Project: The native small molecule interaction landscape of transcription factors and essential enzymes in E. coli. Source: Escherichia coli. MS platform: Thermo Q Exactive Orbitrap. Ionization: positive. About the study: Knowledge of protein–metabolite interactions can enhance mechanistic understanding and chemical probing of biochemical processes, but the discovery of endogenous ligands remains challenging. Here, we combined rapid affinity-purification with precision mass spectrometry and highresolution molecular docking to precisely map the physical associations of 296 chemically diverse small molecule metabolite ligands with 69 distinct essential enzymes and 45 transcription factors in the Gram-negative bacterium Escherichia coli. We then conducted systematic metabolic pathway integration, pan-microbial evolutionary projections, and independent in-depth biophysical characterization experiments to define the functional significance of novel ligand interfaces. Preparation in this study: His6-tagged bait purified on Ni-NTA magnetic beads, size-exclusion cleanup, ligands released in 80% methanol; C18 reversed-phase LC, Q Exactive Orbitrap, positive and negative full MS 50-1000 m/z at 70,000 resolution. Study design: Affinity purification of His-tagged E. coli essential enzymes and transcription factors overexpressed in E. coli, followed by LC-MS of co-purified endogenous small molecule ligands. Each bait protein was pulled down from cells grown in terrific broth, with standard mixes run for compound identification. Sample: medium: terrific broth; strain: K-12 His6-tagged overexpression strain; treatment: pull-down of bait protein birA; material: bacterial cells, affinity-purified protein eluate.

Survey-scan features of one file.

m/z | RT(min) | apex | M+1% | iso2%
232.086 | 7.61 | 1.8e5 | - | -
733.559 | 7.63 | 7.3e5 | - | -
689.532 | 7.63 | 6.6e5 | - | -
118.087 | 7.65 | 4.8e5 | - | -
777.584 | 7.65 | 4.0e5 | - | -
155.154 | 7.65 | 1.3e5 | - | -
543.454 | 7.67 | 1.3e7 | 33 | 5
559.449 | 7.67 | 3.4e6 | 36 | 5
575.444 | 7.67 | 2.8e6 | 38 | -
821.611 | 7.67 | 2.8e5 | - | -
235.335 | 7.69 | 3.9e5 | - | -
597.425 | 7.69 | 2.7e5 | - | -
118.156 | 7.71 | 8.1e5 | - | -
511.449 | 7.71 | 6.2e5 | - | -
203.247 | 7.71 | 1.7e5 | - | -
541.459 | 7.73 | 3.3e6 | 30 | -
573.449 | 7.73 | 7.3e5 | - | -
117.147 | 7.73 | 1.1e5 | - | -
557.454 | 7.75 | 8.0e5 | - | -
677.536 | 7.81 | 9.6e5 | 45 | -
118.088 | 7.81 | 9.6e5 | - | -
693.531 | 7.81 | 6.4e5 | 36 | -
709.526 | 7.81 | 6.4e5 | - | -
258.216 | 7.81 | 1.3e5 | - | -
118.020 | 7.81 | 1.2e5 | - | -
242.283 | 7.83 | 1.2e7 | 16 | 1
585.485 | 7.83 | 3.0e6 | - | -
601.481 | 7.83 | 7.6e5 | - | -
567.475 | 7.83 | 7.2e5 | - | -
258.222 | 7.83 | 6.3e5 | - | -
123.091 | 7.83 | 1.2e5 | - | -
525.465 | 7.87 | 6.5e5 | - | -
629.512 | 7.89 | 1.1e6 | 36 | -
645.507 | 7.89 | 3.3e5 | - | -
292.180 | 7.89 | 1.3e5 | - | -
199.216 | 7.89 | 1.2e5 | - | -
405.277 | 7.89 | 1.1e5 | - | -
705.528 | 7.93 | 2.9e5 | - | -
164.143 | 7.93 | 1.2e5 | - | -
292.274 | 7.95 | 1.5e5 | - | -
